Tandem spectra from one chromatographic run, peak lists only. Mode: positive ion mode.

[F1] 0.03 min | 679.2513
strong (>30%): 365.134 337.104
medium (5-30%): 366.136 338.105
weak (<5%): 367.134 365.216 164.074

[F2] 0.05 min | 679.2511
strong (>30%): 365.134 337.101
medium (5-30%): 367.140 366.135 338.106

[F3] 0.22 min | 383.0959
strong (>30%): 149.056 105.029
medium (5-30%): 383.097 355.101 333.244 225.060 200.043 199.043 181.031 150.060

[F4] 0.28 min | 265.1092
strong (>30%): 144.044 122.066
medium (5-30%): 165.004 145.048 137.028 131.016 116.981 113.025 98.971 81.038

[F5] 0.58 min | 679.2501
strong (>30%): 365.133 337.100
medium (5-30%): 366.139 338.107
weak (<5%): 367.140

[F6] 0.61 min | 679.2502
strong (>30%): 365.134 337.103
medium (5-30%): 366.138 338.106
weak (<5%): 367.138 339.104 243.097

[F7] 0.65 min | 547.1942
strong (>30%): 337.102 233.075
medium (5-30%): 338.107
weak (<5%): 339.106

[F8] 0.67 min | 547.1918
strong (>30%): 337.103
medium (5-30%): 338.105 233.075
weak (<5%): 339.106 234.075

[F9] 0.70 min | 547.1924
strong (>30%): 337.102
medium (5-30%): 338.106 233.078
weak (<5%): 339.113

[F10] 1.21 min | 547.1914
strong (>30%): 337.102
medium (5-30%): 338.104 233.075
weak (<5%): 500.089 356.113 350.033 339.109 338.071 328.076 289.047

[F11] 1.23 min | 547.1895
strong (>30%): 337.103
medium (5-30%): 338.101 233.075
weak (<5%): 365.131 339.105 318.069 272.062 247.074 235.136 235.085

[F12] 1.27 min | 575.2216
strong (>30%): 365.135 337.100
medium (5-30%): 389.052 366.132 338.103 308.974 261.106 234.062 233.075 188.100

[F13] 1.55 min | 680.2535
strong (>30%): 365.134 337.102
medium (5-30%): 366.137 338.107
weak (<5%): 367.137 353.119 339.112 243.094

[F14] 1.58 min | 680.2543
strong (>30%): 366.137 365.135 337.102
medium (5-30%): 338.106
weak (<5%): 589.189 554.786 368.138 367.145 339.123 243.098

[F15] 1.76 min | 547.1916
strong (>30%): 337.102
medium (5-30%): 338.108 233.074
weak (<5%): 365.134 362.925 355.095 329.051 271.056 234.081 137.040

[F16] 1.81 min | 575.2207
strong (>30%): 365.135 337.103
medium (5-30%): 383.141 367.143 366.135 365.086 337.223 304.999 274.111 261.108

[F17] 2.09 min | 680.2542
strong (>30%): 365.133 337.103
medium (5-30%): 367.138 366.138 338.107
weak (<5%): 537.970 365.259 365.069 339.112 226.955

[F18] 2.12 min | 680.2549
strong (>30%): 365.134 337.103
medium (5-30%): 366.140 338.106 243.096
weak (<5%): 367.140 366.072 340.133 339.106 337.209

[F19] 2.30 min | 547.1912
strong (>30%): 337.103
medium (5-30%): 407.055 339.111 338.107 233.076
weak (<5%): 406.498 373.863 337.229 256.138 149.052

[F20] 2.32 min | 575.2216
strong (>30%): 365.132 337.105 261.107
medium (5-30%): 410.898 398.939 366.136 338.102 337.308 275.038 243.138

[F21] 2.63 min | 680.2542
strong (>30%): 365.134 337.103
medium (5-30%): 366.138 338.105
weak (<5%): 446.975 367.139 243.093

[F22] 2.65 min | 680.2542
strong (>30%): 365.134 337.101
medium (5-30%): 366.138 338.105
weak (<5%): 446.952 368.139 367.137 243.102 185.013

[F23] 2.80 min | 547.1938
strong (>30%): 337.103
medium (5-30%): 338.103 233.076
weak (<5%): 501.233 365.140 361.091 339.111 249.036 241.093 234.081

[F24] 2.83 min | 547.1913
strong (>30%): 337.104
medium (5-30%): 359.105 343.144 338.106 233.080 202.084
weak (<5%): 411.142 234.080 221.065 200.133

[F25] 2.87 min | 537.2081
strong (>30%): 337.103
medium (5-30%): 339.107 338.112 225.107
weak (<5%): 459.135 359.167 249.072 207.102 149.053 113.062

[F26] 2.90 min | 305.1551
strong (>30%): 305.156
medium (5-30%): 207.044 195.100 187.026 185.007 143.070 142.077 140.082 137.054 105.029

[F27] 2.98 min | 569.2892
strong (>30%): 337.100 323.195 196.130
medium (5-30%): 533.265 371.225 353.201 253.139 252.128 245.180 164.101

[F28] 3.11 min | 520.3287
strong (>30%): 337.102
medium (5-30%): 342.147 325.136 323.145 233.078 187.092 164.065 149.060 105.030 102.051

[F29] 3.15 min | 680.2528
strong (>30%): 365.134 337.103
medium (5-30%): 366.136 338.105
weak (<5%): 420.998 367.136 339.111 283.112 281.123 163.073

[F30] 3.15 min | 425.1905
strong (>30%): 341.146 264.117 198.086 152.995 150.073
medium (5-30%): 247.113 246.115 204.098 162.088 120.077

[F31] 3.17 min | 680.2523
strong (>30%): 365.133 337.103
medium (5-30%): 366.138 338.105
weak (<5%): 367.142 339.114

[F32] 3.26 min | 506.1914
strong (>30%): 315.129 298.103 269.127 119.068
medium (5-30%): 433.176 365.137 316.137 254.114 252.099 136.072

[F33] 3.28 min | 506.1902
strong (>30%): 315.131 269.125 254.116
medium (5-30%): 337.100 300.117 298.101 270.112 261.109 149.052 119.070

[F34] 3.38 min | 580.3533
strong (>30%): 337.100 267.154 265.138
medium (5-30%): 365.125 338.107 269.129 207.097 131.062 89.054 87.040

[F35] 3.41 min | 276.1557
strong (>30%): 263.067 120.075
medium (5-30%): 265.081 264.075 247.068 235.076 207.095 168.021 157.104 136.056

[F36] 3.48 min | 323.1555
strong (>30%): 164.068 136.072 124.072
medium (5-30%): 223.023 207.053 201.040 165.072 137.076 96.076 82.060

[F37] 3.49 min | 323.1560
strong (>30%): 164.067 136.072
medium (5-30%): 269.037 241.040 198.047 179.102 138.091 124.074 105.024 96.075

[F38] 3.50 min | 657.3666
strong (>30%): 657.365
medium (5-30%): 529.242 365.133 339.109 338.109 181.044
weak (<5%): 654.331 313.161 283.152 192.079

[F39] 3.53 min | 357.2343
strong (>30%): 163.073 105.028
medium (5-30%): 355.278 214.119 212.123 183.102 177.108 174.069 133.086 133.058

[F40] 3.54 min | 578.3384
strong (>30%): 337.101 267.154
medium (5-30%): 365.132 338.106 265.143 265.100 149.056
weak (<5%): 366.132 268.163 133.084

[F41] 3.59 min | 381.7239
strong (>30%): 379.165 283.121 181.043 179.069 177.107 149.056 133.083 131.064 89.056
medium (5-30%): 207.060

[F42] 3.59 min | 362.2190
strong (>30%): 163.072 105.029
medium (5-30%): 360.209 319.203 302.174 211.085 181.047 177.110 156.075 106.032

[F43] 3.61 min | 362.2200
strong (>30%): 163.071 105.029
medium (5-30%): 359.683 181.047 164.073 133.080
weak (<5%): 344.167 311.116 182.054 177.106

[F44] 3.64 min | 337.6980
strong (>30%): 336.195 321.185 315.146 302.172 287.036 218.094 200.065 193.090 153.093 133.083

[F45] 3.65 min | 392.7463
strong (>30%): 260.148 133.083
medium (5-30%): 359.186 261.150 201.120 181.045 177.112 120.074 105.033 89.055

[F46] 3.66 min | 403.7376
strong (>30%): 283.171 221.134 177.106 133.083 89.054
medium (5-30%): 285.131 262.123 245.067 233.067 157.093

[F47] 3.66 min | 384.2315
strong (>30%): 382.186 381.691 321.208 177.108 133.081 89.053
medium (5-30%): 283.177 252.091 212.159 181.042

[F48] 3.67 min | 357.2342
strong (>30%): 163.072 105.029
medium (5-30%): 355.278 319.133 207.050 197.012 181.043 149.020 133.083 89.055

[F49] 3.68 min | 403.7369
strong (>30%): 177.109 133.082 89.055
medium (5-30%): 382.203 381.193 283.170 239.144 221.136 134.083 87.039

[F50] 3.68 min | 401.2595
strong (>30%): 283.173 177.111 133.081
medium (5-30%): 381.198 319.101 186.143 175.108 131.069 124.077 89.055

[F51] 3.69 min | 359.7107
strong (>30%): 163.073 133.083 105.030
medium (5-30%): 337.166 321.119 277.090 181.044 177.109 164.077 89.055

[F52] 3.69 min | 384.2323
strong (>30%): 382.184 381.687 381.195 359.179 303.068 218.095 177.116 133.083 89.055
medium (5-30%): 254.067

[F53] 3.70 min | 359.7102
strong (>30%): 163.071 105.029
medium (5-30%): 277.091 256.049 240.111 215.022 181.047 177.107 133.082 102.064

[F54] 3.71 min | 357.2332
strong (>30%): 163.073 105.028
medium (5-30%): 355.275 337.175 277.097 233.068 218.098 215.018 177.108 133.081

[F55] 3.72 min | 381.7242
strong (>30%): 359.180 251.076 177.107 133.081 89.073 89.056
medium (5-30%): 321.121 239.143 221.133 199.044

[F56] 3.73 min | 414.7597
strong (>30%): 392.181 381.195 177.110 133.081 89.055
medium (5-30%): 381.694 210.107 166.083 102.062 87.035

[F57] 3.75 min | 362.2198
strong (>30%): 163.072 105.029
medium (5-30%): 291.191 177.110 164.075 133.081 102.063 89.056
weak (<5%): 225.115 197.114

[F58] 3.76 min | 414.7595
strong (>30%): 381.193 177.110 133.082
medium (5-30%): 381.690 283.172 239.144 221.136 210.108 149.057 89.054

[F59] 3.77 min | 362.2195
strong (>30%): 163.072 105.029
medium (5-30%): 133.082 106.035
weak (<5%): 319.102 263.080 241.057 181.042 164.075 149.021

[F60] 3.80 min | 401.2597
strong (>30%): 177.109 133.082 89.054
medium (5-30%): 381.194 283.173 221.134 155.093 134.085 124.075 102.063

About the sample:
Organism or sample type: Homo sapiens
Instrument: maXis
Study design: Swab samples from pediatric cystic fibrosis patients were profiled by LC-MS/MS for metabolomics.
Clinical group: pediatric cystic fibrosis
Method: maXis LC-MS/MS
Dataset: Pediatric CF samples
